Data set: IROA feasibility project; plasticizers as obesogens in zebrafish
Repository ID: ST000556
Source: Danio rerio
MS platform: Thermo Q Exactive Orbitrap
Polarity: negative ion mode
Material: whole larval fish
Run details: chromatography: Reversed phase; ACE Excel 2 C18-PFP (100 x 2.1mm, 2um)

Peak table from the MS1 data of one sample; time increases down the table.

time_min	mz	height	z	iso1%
5.90	174.004	3.7e4	-	-
5.92	100.988	4.8e4	-	-
5.93	92.007	6.7e4	-	-
5.94	134.009	2.5e4	-	-
5.94	89.010	1.2e5	-	-
5.96	89.075	1.3e5	-	-
5.96	88.899	9.8e4	-	-
5.96	88.901	8.9e4	-	-
5.97	100.988	5.0e4	-	-
5.98	304.525	3.2e4	-	-
5.99	92.025	7.4e4	-	-
6.01	101.007	4.0e4	-	-
6.01	112.989	2.8e4	-	-
6.01	115.999	6.2e4	-	-
6.01	100.988	5.4e4	-	-
6.01	155.010	4.6e4	-	-
6.02	146.010	6.9e4	-	-
6.02	211.981	4.4e4	-	-
6.02	187.108	2.4e4	-	-
6.03	78.958	2.4e4	-	-
6.04	89.075	1.2e5	-	-
6.04	208.048	3.7e4	-	-
6.04	162.041	3.2e4	-	-
6.04	160.842	2.0e4	-	-
6.04	88.901	7.7e4	-	-
6.04	206.032	4.6e4	-	-
6.04	164.058	4.2e4	-	-
6.04	304.526	2.7e4	-	-
6.04	207.040	2.5e4	-	-
6.05	162.839	2.0e4	-	-
6.05	131.035	1.2e5	-	-
6.06	100.988	4.3e4	-	-
6.07	92.007	6.0e4	-	-
6.07	148.025	1.4e5	-	-
6.07	92.025	8.8e4	-	-
6.07	298.916	2.8e4	-	-
6.08	88.965	1.1e5	-	-
6.09	132.030	1.2e5	-	-
6.09	269.090	3.4e4	-	-
6.09	325.032	2.4e4	-	-
6.09	365.051	2.3e4	-	-
6.09	303.050	7.9e4	-	-
6.09	379.051	6.3e4	1	8
6.09	397.030	5.9e4	-	-
6.09	313.078	5.8e4	-	-
6.09	135.030	5.8e4	-	-
6.09	201.015	4.7e4	-	-
6.09	535.154	2.6e4	-	-
6.09	305.048	2.6e4	-	-
6.10	112.999	8.8e4	-	-
6.10	403.048	3.7e4	-	-
6.10	99.019	7.9e4	-	-
6.11	140.980	2.0e4	-	-
6.12	204.015	2.0e4	-	-
6.12	88.902	4.9e4	-	-
6.12	100.988	4.6e4	-	-
6.12	219.949	1.9e4	-	-
6.13	231.932	1.9e4	-	-
6.13	89.075	1.4e5	-	-
6.13	92.025	9.8e4	-	-
6.14	198.936	1.4e5	1	9
6.14	88.899	1.0e5	-	-
6.14	103.014	7.6e4	-	-
6.14	99.019	8.4e4	-	-
6.14	268.953	2.4e4	-	-
6.15	100.988	3.8e4	-	-
6.16	316.039	5.4e4	2	22
6.17	633.084	3.0e4	-	-
6.17	92.025	1.1e5	-	-
6.18	159.066	1.6e5	1	9
6.18	97.065	5.0e4	-	-
6.18	101.024	4.0e4	-	-
6.18	227.054	3.6e4	-	-
6.21	88.899	5.4e4	-	-
6.21	158.009	4.6e4	-	-
6.21	100.988	3.9e4	-	-
6.22	89.075	8.6e4	-	-
6.22	237.087	5.4e4	-	-
6.22	88.901	7.4e4	-	-
6.22	350.071	8.1e4	1	17
6.22	92.007	6.5e4	-	-
6.23	372.080	1.4e5	1	16
6.23	394.060	1.9e4	-	-
6.23	328.090	1.1e5	1	12
6.23	318.060	3.4e4	-	-
6.23	308.914	2.0e4	-	-
6.24	89.075	9.9e4	-	-
6.24	160.025	4.1e4	-	-
6.25	102.019	1.1e5	-	-
6.25	88.901	8.3e4	-	-
6.25	137.981	2.5e4	-	-
6.25	173.020	1.9e4	-	-
6.25	99.019	1.0e5	-	-
6.25	87.008	9.8e4	-	-
6.26	75.008	1.1e5	-	-
6.26	324.036	3.3e4	-	-
6.26	92.025	1.1e5	-	-
6.26	157.025	9.7e4	-	-
6.26	169.026	7.3e4	-	-
6.26	117.019	2.6e4	-	-
6.27	231.025	3.7e4	-	-
6.27	344.039	2.4e4	-	-
6.28	232.059	1.3e5	1	11
6.28	368.036	3.5e4	-	-
6.28	300.049	1.5e5	1	8
6.28	169.088	7.3e4	-	-
6.28	282.069	3.3e4	-	-
6.28	316.022	2.1e4	-	-
6.28	138.031	1.2e5	-	-
6.28	142.015	6.9e4	-	-
6.28	306.066	4.5e4	-	-
6.28	228.050	2.6e4	-	-
6.29	294.029	4.4e4	-	-
6.29	97.004	4.2e4	-	-
6.29	231.956	2.7e4	-	-
6.29	316.532	7.6e4	2	22
6.30	223.034	4.8e4	-	-
6.30	222.026	3.7e4	-	-
6.30	178.036	2.1e4	-	-
6.30	180.052	4.0e4	-	-
6.30	112.004	1.3e5	-	-
6.33	88.966	9.1e4	-	-
6.33	203.031	2.2e4	-	-
6.33	92.025	1.2e5	-	-
6.33	88.901	4.8e4	-	-
6.33	219.893	2.3e4	-	-
6.34	89.075	7.2e4	-	-
6.35	88.899	6.0e4	-	-
6.35	196.941	2.0e4	-	-
6.36	319.066	2.8e4	-	-
6.36	298.916	2.4e4	-	-
6.36	89.076	3.4e4	-	-
6.36	308.915	2.1e4	-	-
6.37	199.981	4.9e4	-	-
6.37	100.988	2.9e4	-	-
6.38	112.989	3.6e4	-	-
6.38	314.024	2.6e4	-	-
6.39	232.974	2.1e4	-	-
6.40	312.095	2.5e4	-	-
6.40	88.899	6.2e4	-	-
6.40	334.076	2.8e4	-	-
6.40	92.025	1.1e5	-	-
6.41	89.024	4.9e4	-	-
6.42	92.025	1.1e5	-	-
6.42	93.008	2.3e4	-	-
6.43	89.075	7.6e4	-	-
6.44	92.025	1.1e5	-	-
6.44	88.901	4.8e4	-	-
6.44	259.876	2.6e4	-	-
6.45	241.033	2.2e4	-	-
6.47	215.031	3.1e4	-	-
6.47	185.020	2.7e4	-	-
6.48	139.015	7.3e4	-	-
6.48	187.035	6.5e4	-	-
6.48	171.041	8.8e4	-	-
6.48	115.015	4.6e4	-	-
6.49	325.536	9.2e4	2	29
6.49	92.007	7.4e4	-	-
6.50	112.989	3.9e4	-	-
6.51	89.076	3.6e4	-	-
6.51	115.051	2.2e4	-	-
6.52	217.111	3.2e4	-	-
6.52	196.036	2.0e4	-	-
6.52	515.129	1.9e4	-	-
6.52	634.106	1.3e5	1	22
6.52	88.899	5.5e4	-	-
6.52	237.088	5.1e4	-	-
6.53	261.951	2.3e4	-	-
6.54	145.025	3.7e4	-	-
6.54	147.041	2.4e4	-	-
6.54	610.093	5.5e4	1	20
6.55	305.942	2.1e4	-	-
6.55	92.025	1.2e5	-	-
6.56	118.015	1.5e5	-	-
6.56	650.100	6.8e4	1	37
6.56	105.019	2.7e4	-	-
6.56	283.069	3.4e4	-	-
6.57	127.998	2.1e4	-	-
6.57	89.076	4.6e4	-	-
6.58	250.057	3.3e4	-	-
6.59	252.074	2.7e4	-	-
6.59	89.010	6.9e4	-	-
6.60	92.025	1.2e5	-	-
6.60	96.009	7.7e4	-	-
6.60	242.042	3.7e4	-	-
6.60	127.999	2.3e4	-	-
6.60	95.024	5.1e4	-	-
6.61	88.965	6.5e4	-	-
6.61	539.140	2.8e4	-	-
6.61	186.052	2.4e4	-	-
6.61	218.104	7.8e4	1	13
6.61	219.893	2.3e4	-	-
6.62	277.059	1.6e5	1	11
6.62	89.075	5.8e4	-	-
6.62	331.079	3.8e4	-	-
6.62	355.076	2.4e4	-	-
6.63	88.899	5.9e4	-	-
6.63	92.025	1.2e5	-	-
6.63	144.030	8.6e4	-	-
6.63	127.015	6.3e4	-	-
